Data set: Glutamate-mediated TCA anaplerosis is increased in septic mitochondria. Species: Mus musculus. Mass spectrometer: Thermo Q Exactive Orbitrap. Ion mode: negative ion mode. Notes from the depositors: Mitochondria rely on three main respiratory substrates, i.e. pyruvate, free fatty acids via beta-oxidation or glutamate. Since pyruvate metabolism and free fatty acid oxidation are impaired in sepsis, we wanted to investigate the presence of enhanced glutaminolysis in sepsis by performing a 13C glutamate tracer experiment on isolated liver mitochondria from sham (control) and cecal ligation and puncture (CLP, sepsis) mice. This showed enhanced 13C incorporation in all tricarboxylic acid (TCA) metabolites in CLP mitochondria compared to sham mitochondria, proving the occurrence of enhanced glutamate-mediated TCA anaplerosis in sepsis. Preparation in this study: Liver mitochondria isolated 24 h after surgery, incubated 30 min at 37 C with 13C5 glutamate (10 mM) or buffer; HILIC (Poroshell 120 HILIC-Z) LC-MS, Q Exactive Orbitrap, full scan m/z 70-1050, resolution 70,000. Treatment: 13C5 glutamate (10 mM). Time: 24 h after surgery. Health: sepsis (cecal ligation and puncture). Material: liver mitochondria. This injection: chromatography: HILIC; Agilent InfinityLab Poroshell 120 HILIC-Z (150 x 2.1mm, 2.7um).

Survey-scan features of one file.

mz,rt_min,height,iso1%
369.277,29.32,6.2e5,22
129.092,29.32,2.1e5,-
452.280,29.33,3.7e6,24
580.364,29.33,2.8e6,30
243.191,29.33,6.3e5,17
399.324,29.33,4.7e5,27
337.287,29.33,3.3e5,25
288.219,29.34,8.7e5,18
255.241,29.34,7.0e5,-
255.243,29.34,2.8e5,-
347.152,29.37,1.8e6,17
79.957,29.37,6.2e5,-
95.953,29.37,4.4e5,-
79.956,29.37,2.3e5,-
335.224,29.37,2.2e5,25
87.045,29.38,5.1e6,-
492.281,29.40,2.2e5,25
302.235,29.41,2.0e6,19
375.267,29.41,3.4e5,29
293.213,29.41,2.2e5,-
506.327,29.42,2.3e5,-
309.154,29.43,7.4e5,28
356.191,29.43,2.9e5,-
185.155,29.45,8.4e5,-
415.356,29.46,5.5e5,24
299.235,29.46,3.4e5,18
479.387,29.47,2.9e5,32
269.213,29.50,2.4e6,18
346.261,29.50,8.9e5,19
142.124,29.50,8.0e5,-
429.372,29.50,4.0e5,26
344.245,29.50,2.6e5,24
300.153,29.52,4.9e5,-
372.256,29.52,3.2e5,-
247.171,29.54,6.2e5,20
379.157,29.54,5.7e5,23
183.012,29.54,3.3e5,-
479.243,29.54,2.6e5,-
212.166,29.55,6.2e5,14
313.239,29.55,5.6e5,22
653.469,29.55,3.9e5,41
611.550,29.55,2.2e5,30
355.309,29.56,4.7e6,21
315.255,29.56,1.5e6,18
302.235,29.56,6.7e5,16
418.305,29.56,5.8e5,22
401.315,29.56,2.3e5,-
256.240,29.57,8.4e5,19
393.282,29.57,4.6e5,-
515.420,29.57,4.3e5,40
392.289,29.57,2.5e5,-
459.357,29.57,2.5e5,-
197.155,29.60,1.9e6,14
156.013,29.60,9.9e5,-
311.224,29.60,2.7e5,23
371.293,29.60,2.2e5,-
369.277,29.61,1.0e6,24
333.256,29.61,3.8e5,24
317.213,29.61,3.1e5,-
267.198,29.63,2.5e6,17
401.340,29.63,1.2e6,25
387.240,29.63,3.5e5,18
277.182,29.64,2.5e5,21
299.224,29.66,4.3e5,19
185.155,29.67,2.7e6,12
291.198,29.67,7.2e5,18
494.297,29.70,9.3e5,31
266.214,29.74,4.4e6,18
348.240,29.75,2.3e5,-
417.278,29.75,2.2e5,31
299.235,29.76,4.0e5,-
359.256,29.77,8.5e5,19
271.229,29.78,2.6e6,16
457.403,29.78,1.7e6,29
243.197,29.79,3.3e6,14
555.352,29.79,1.0e6,-
325.201,29.79,2.2e5,-
429.372,29.79,2.2e5,25
353.282,29.79,2.1e5,-
221.155,29.80,1.9e6,15
414.303,29.80,5.6e5,30
309.175,29.81,4.9e6,24
310.178,29.81,7.3e5,13
483.314,29.81,3.7e5,36
385.251,29.82,2.5e5,27
319.229,29.83,3.0e5,-
257.241,29.83,2.3e5,-
389.283,29.83,2.2e5,-
617.275,29.84,7.2e5,34
346.261,29.84,4.1e5,24
365.282,29.86,2.3e5,24
593.275,29.86,2.3e5,-
425.304,29.87,1.3e6,24
415.319,29.88,3.5e5,28
401.259,29.88,2.4e5,-
210.151,29.89,3.9e6,-
389.292,29.89,2.3e6,25
542.254,29.89,3.9e5,25
323.235,29.89,2.5e5,27
287.224,29.90,4.1e5,18
279.146,29.90,3.0e5,-
279.165,29.91,5.6e5,14
257.156,29.93,3.5e5,17
295.229,29.94,3.6e6,20
505.259,29.94,1.6e6,23
328.250,29.94,5.5e5,20
278.225,29.94,4.2e5,13
268.229,29.95,5.7e5,15
554.348,29.96,3.5e6,-
529.259,29.96,7.1e5,30
232.171,29.97,3.9e5,-
199.171,29.99,2.3e6,13
393.350,30.02,3.0e5,26
100.934,30.02,3.0e5,-
311.160,30.03,1.0e6,18
311.157,30.03,3.7e5,-
806.499,30.04,3.1e5,38
393.173,30.05,1.9e6,19
323.170,30.05,9.1e5,22
385.309,30.05,3.3e5,-
143.108,30.06,4.5e5,-
277.185,30.06,3.9e5,-
77.794,30.06,2.8e5,-
325.287,30.06,2.7e5,24
481.259,30.07,3.2e6,22
125.097,30.07,3.1e6,8
203.129,30.07,8.9e5,12
183.012,30.07,7.2e5,-
347.245,30.07,5.6e5,22
284.224,30.07,3.7e5,-
362.246,30.07,2.2e5,-
293.213,30.08,8.5e5,21
376.262,30.10,2.8e5,-
311.180,30.12,6.9e5,-
481.315,30.12,5.0e5,-
311.183,30.12,2.5e5,-
391.311,30.15,3.8e5,26
87.045,30.16,4.7e6,-
271.229,30.16,1.2e6,-
443.387,30.16,2.9e5,28
371.293,30.17,3.2e5,26
397.228,30.18,2.2e6,20
480.311,30.18,2.0e6,-
269.207,30.18,1.8e6,15
369.277,30.18,7.0e5,24
283.229,30.18,5.2e5,19
417.324,30.18,3.4e5,-
343.229,30.20,6.3e5,23
469.439,30.20,4.3e5,-
360.222,30.20,3.0e5,22
444.408,30.20,2.4e5,-
247.171,30.21,4.2e5,17
402.278,30.21,3.0e5,-
401.292,30.23,5.2e5,21
250.182,30.23,4.8e5,17
305.250,30.24,9.2e5,-
313.240,30.25,5.2e5,23
305.174,30.25,2.3e5,-
441.254,30.26,8.9e5,-
332.272,30.26,2.6e5,-
611.527,30.26,2.3e5,46
319.229,30.27,1.5e6,21
293.213,30.28,2.3e6,19
250.146,30.29,4.3e6,-
317.213,30.29,3.1e5,29
415.355,30.30,2.9e6,25
391.263,30.30,2.2e6,21
337.287,30.30,6.9e5,23
677.293,30.30,2.3e5,28
115.921,30.32,1.3e6,-
701.292,30.32,1.1e6,41
421.228,30.32,1.1e6,21
291.201,30.32,4.3e5,21
112.972,30.32,3.3e5,-
99.926,30.32,2.3e5,-
263.166,30.32,2.1e5,-
643.290,30.33,1.4e6,37
485.281,30.33,8.0e5,22
393.260,30.33,7.0e5,30
95.953,30.33,4.5e5,-
341.129,30.33,3.6e5,-
271.229,30.34,1.2e6,16
315.255,30.34,3.1e5,-
384.223,30.35,3.7e5,24
526.461,30.35,3.6e5,34
569.233,30.35,2.2e5,-
520.270,30.36,1.5e6,25
338.271,30.36,3.9e5,-
457.378,30.36,3.3e5,25
269.213,30.37,4.4e6,19
413.376,30.37,1.9e6,28
397.356,30.37,3.1e5,28
130.944,30.38,2.6e5,-
246.151,30.38,2.5e5,-
359.256,30.38,2.4e5,-
280.160,30.39,7.0e5,15
370.345,30.39,5.3e5,-
590.252,30.39,4.5e5,33
566.252,30.39,4.5e5,31
476.280,30.39,4.5e5,29
